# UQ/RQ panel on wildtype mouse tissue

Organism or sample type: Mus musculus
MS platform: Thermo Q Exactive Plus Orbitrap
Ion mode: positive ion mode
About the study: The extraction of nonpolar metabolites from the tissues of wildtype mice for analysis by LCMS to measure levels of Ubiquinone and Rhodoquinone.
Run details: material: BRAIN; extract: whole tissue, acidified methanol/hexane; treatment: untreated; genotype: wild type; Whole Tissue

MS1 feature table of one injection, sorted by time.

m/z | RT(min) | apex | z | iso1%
686.642 | 4.92 | 2.6e4 | - | -
815.465 | 4.93 | 3.9e4 | - | -
731.568 | 4.95 | 4.4e4 | - | -
634.621 | 4.95 | 3.6e4 | 1 | 48
899.729 | 4.95 | 3.0e4 | - | -
943.753 | 4.96 | 6.7e4 | 1 | 65
849.671 | 4.96 | 6.2e4 | - | -
833.667 | 4.96 | 5.4e4 | - | -
752.404 | 4.96 | 5.1e4 | - | -
792.540 | 4.96 | 3.9e4 | - | -
757.588 | 4.96 | 3.6e4 | - | -
609.599 | 4.96 | 3.2e4 | - | -
904.773 | 4.96 | 3.1e4 | - | -
865.668 | 4.96 | 2.7e4 | - | -
903.752 | 4.96 | 2.6e4 | - | -
875.502 | 4.96 | 2.4e4 | - | -
727.394 | 4.97 | 7.4e4 | - | -
776.434 | 4.97 | 6.2e4 | 1 | 14
820.462 | 4.97 | 6.0e4 | - | -
910.717 | 4.97 | 6.0e4 | - | -
870.730 | 4.97 | 4.6e4 | - | -
859.493 | 4.97 | 4.5e4 | - | -
791.541 | 4.97 | 4.5e4 | - | -
931.678 | 4.97 | 4.4e4 | - | -
890.522 | 4.97 | 4.3e4 | - | -
939.772 | 4.97 | 4.0e4 | - | -
930.772 | 4.97 | 3.9e4 | - | -
977.715 | 4.97 | 3.3e4 | - | -
970.780 | 4.97 | 3.3e4 | - | -
996.680 | 4.97 | 3.2e4 | - | -
925.754 | 4.97 | 3.2e4 | - | -
765.515 | 4.97 | 2.9e4 | - | -
866.666 | 4.97 | 2.9e4 | - | -
844.739 | 4.97 | 2.8e4 | - | -
723.504 | 4.97 | 2.6e4 | - | -
916.688 | 4.97 | 2.5e4 | - | -
631.116 | 4.98 | 7.1e4 | 1 | 60
771.427 | 4.98 | 6.8e4 | - | -
853.465 | 4.99 | 3.4e4 | - | -
878.746 | 5.00 | 3.0e4 | - | -
688.522 | 5.00 | 2.8e4 | - | -
748.556 | 5.00 | 2.4e4 | - | -
616.590 | 5.02 | 9.5e4 | 1 | 39
652.638 | 5.02 | 6.6e4 | 1 | 52
772.630 | 5.02 | 5.5e4 | - | -
867.714 | 5.02 | 4.5e4 | - | -
798.670 | 5.02 | 4.3e4 | - | -
784.561 | 5.02 | 4.2e4 | - | -
751.524 | 5.02 | 3.3e4 | - | -
642.601 | 5.02 | 3.3e4 | 1 | 46
824.688 | 5.02 | 3.2e4 | - | -
664.666 | 5.02 | 3.1e4 | 1 | 68
774.579 | 5.02 | 2.9e4 | - | -
716.558 | 5.02 | 2.7e4 | - | -
738.497 | 5.02 | 2.4e4 | - | -
766.658 | 5.03 | 9.8e4 | 1 | 56
889.525 | 5.03 | 8.7e4 | - | -
746.576 | 5.03 | 6.1e4 | - | -
745.597 | 5.03 | 5.7e4 | - | -
813.696 | 5.03 | 5.3e4 | - | -
864.480 | 5.03 | 4.6e4 | - | -
952.683 | 5.03 | 4.4e4 | - | -
754.524 | 5.03 | 3.8e4 | - | -
655.383 | 5.03 | 3.6e4 | - | -
823.655 | 5.03 | 3.5e4 | - | -
621.545 | 5.03 | 3.1e4 | - | -
741.656 | 5.03 | 3.0e4 | - | -
903.735 | 5.03 | 2.9e4 | - | -
875.489 | 5.03 | 2.7e4 | - | -
748.548 | 5.03 | 2.4e4 | - | -
798.541 | 5.04 | 4.4e4 | - | -
903.519 | 5.04 | 4.0e4 | - | -
918.705 | 5.04 | 3.8e4 | - | -
740.651 | 5.04 | 3.7e4 | 1 | 68
674.632 | 5.04 | 3.1e4 | 1 | 45
925.630 | 5.04 | 2.9e4 | - | -
887.721 | 5.04 | 2.8e4 | - | -
947.738 | 5.04 | 2.6e4 | - | -
631.632 | 5.05 | 9.7e4 | - | -
915.708 | 5.06 | 4.4e4 | - | -
816.444 | 5.06 | 3.1e4 | - | -
943.738 | 5.06 | 2.7e4 | - | -
614.485 | 5.06 | 2.5e4 | - | -
729.556 | 5.07 | 3.8e4 | - | -
886.737 | 5.09 | 4.3e4 | 1 | 67
604.608 | 5.10 | 4.7e4 | - | -
899.754 | 5.10 | 2.4e4 | - | -
902.714 | 5.11 | 6.8e4 | - | -
622.616 | 5.11 | 4.2e4 | 1 | 60
914.771 | 5.11 | 3.0e4 | - | -
916.690 | 5.11 | 2.7e4 | - | -
837.539 | 5.11 | 2.5e4 | - | -
888.777 | 5.12 | 2.8e4 | - | -
723.505 | 5.12 | 2.7e4 | - | -
865.678 | 5.13 | 2.7e4 | - | -
606.621 | 5.13 | 2.7e4 | 1 | 29
616.581 | 5.13 | 2.7e4 | - | -
838.695 | 5.14 | 2.8e4 | - | -
767.492 | 5.14 | 2.7e4 | - | -
872.757 | 5.14 | 2.7e4 | - | -
881.683 | 5.16 | 6.7e4 | 1 | 72
886.726 | 5.16 | 5.5e4 | - | -
876.734 | 5.16 | 4.9e4 | 1 | 61
972.762 | 5.16 | 3.6e4 | - | -
880.756 | 5.16 | 3.4e4 | - | -
932.818 | 5.16 | 3.4e4 | - | -
604.520 | 5.16 | 3.2e4 | - | -
668.623 | 5.16 | 2.4e4 | - | -
902.728 | 5.17 | 8.3e4 | - | -
933.717 | 5.17 | 7.6e4 | 1 | 57
912.735 | 5.17 | 7.3e4 | 1 | 79
928.760 | 5.17 | 6.4e4 | 1 | 70
885.731 | 5.17 | 6.1e4 | - | -
930.775 | 5.17 | 5.5e4 | 1 | 44
903.753 | 5.17 | 4.5e4 | - | -
814.664 | 5.17 | 4.5e4 | 1 | 56
927.725 | 5.17 | 3.3e4 | - | -
956.798 | 5.17 | 3.0e4 | - | -
880.775 | 5.17 | 2.6e4 | - | -
759.600 | 5.17 | 2.5e4 | - | -
938.751 | 5.18 | 4.8e4 | - | -
906.798 | 5.18 | 3.9e4 | - | -
941.746 | 5.18 | 3.3e4 | 1 | 78
747.573 | 5.18 | 3.1e4 | - | -
679.472 | 5.18 | 3.0e4 | - | -
926.707 | 5.18 | 2.8e4 | - | -
888.755 | 5.18 | 2.7e4 | - | -
824.672 | 5.19 | 5.8e4 | 1 | 75
870.733 | 5.19 | 3.2e4 | - | -
763.613 | 5.21 | 3.4e4 | - | -
853.466 | 5.21 | 3.3e4 | - | -
771.424 | 5.22 | 7.0e4 | - | -
880.610 | 5.22 | 5.2e4 | - | -
834.687 | 5.22 | 4.1e4 | - | -
994.590 | 5.22 | 3.1e4 | - | -
795.537 | 5.22 | 2.5e4 | - | -
979.701 | 5.22 | 2.5e4 | - | -
872.769 | 5.22 | 2.4e4 | - | -
884.561 | 5.23 | 5.8e4 | - | -
859.466 | 5.23 | 5.0e4 | - | -
864.507 | 5.23 | 4.7e4 | - | -
836.536 | 5.23 | 4.6e4 | 1 | 51
794.703 | 5.23 | 4.1e4 | - | -
754.535 | 5.23 | 3.9e4 | - | -
729.555 | 5.23 | 3.7e4 | - | -
793.548 | 5.23 | 3.6e4 | - | -
944.725 | 5.23 | 3.3e4 | - | -
767.508 | 5.23 | 2.7e4 | - | -
974.738 | 5.23 | 2.7e4 | - | -
738.504 | 5.23 | 2.7e4 | - | -
627.399 | 5.23 | 2.5e4 | - | -
618.619 | 5.23 | 2.4e4 | 1 | 47
969.636 | 5.24 | 3.6e4 | - | -
993.606 | 5.25 | 6.5e4 | - | -
809.557 | 5.25 | 2.7e4 | - | -
795.527 | 5.25 | 2.7e4 | - | -
736.564 | 5.26 | 6.0e4 | - | -
751.518 | 5.26 | 2.9e4 | - | -
644.616 | 5.26 | 2.7e4 | 1 | 48
902.694 | 5.27 | 5.4e4 | - | -
965.638 | 5.27 | 2.9e4 | - | -
636.634 | 5.27 | 2.7e4 | - | -
803.482 | 5.27 | 2.6e4 | - | -
813.692 | 5.29 | 2.7e4 | - | -
996.690 | 5.30 | 3.3e4 | - | -
639.354 | 5.30 | 3.3e4 | - | -
933.696 | 5.30 | 3.3e4 | - | -
914.757 | 5.30 | 3.1e4 | - | -
974.751 | 5.30 | 2.7e4 | - | -
905.788 | 5.31 | 4.4e4 | - | -
666.698 | 5.32 | 3.9e4 | - | -
680.668 | 5.32 | 2.9e4 | 1 | 45
705.132 | 5.34 | 4.3e4 | 1 | 73
780.597 | 5.34 | 3.6e4 | 1 | 41
679.479 | 5.34 | 2.8e4 | - | -
837.551 | 5.34 | 2.7e4 | - | -
820.476 | 5.35 | 4.7e4 | 1 | 29
702.541 | 5.35 | 4.2e4 | - | -
969.638 | 5.35 | 2.7e4 | - | -
631.538 | 5.36 | 5.5e4 | - | -
870.731 | 5.36 | 4.8e4 | - | -
888.781 | 5.36 | 4.5e4 | - | -
944.712 | 5.36 | 2.7e4 | - | -
940.794 | 5.36 | 2.6e4 | - | -
890.778 | 5.36 | 2.4e4 | - | -
917.708 | 5.37 | 8.3e4 | 1 | 56
865.688 | 5.37 | 6.2e4 | 1 | 88
839.687 | 5.37 | 3.8e4 | - | -
860.748 | 5.37 | 2.6e4 | - | -
748.558 | 5.37 | 2.5e4 | - | -
950.526 | 5.38 | 6.5e4 | - | -
968.633 | 5.38 | 5.3e4 | - | -
634.650 | 5.38 | 4.9e4 | 1 | 35
754.531 | 5.38 | 4.0e4 | - | -
925.654 | 5.38 | 3.7e4 | - | -
958.819 | 5.38 | 3.5e4 | - | -
803.489 | 5.38 | 3.4e4 | - | -
994.673 | 5.38 | 3.3e4 | - | -
940.779 | 5.38 | 2.9e4 | - | -
947.595 | 5.38 | 2.6e4 | - | -
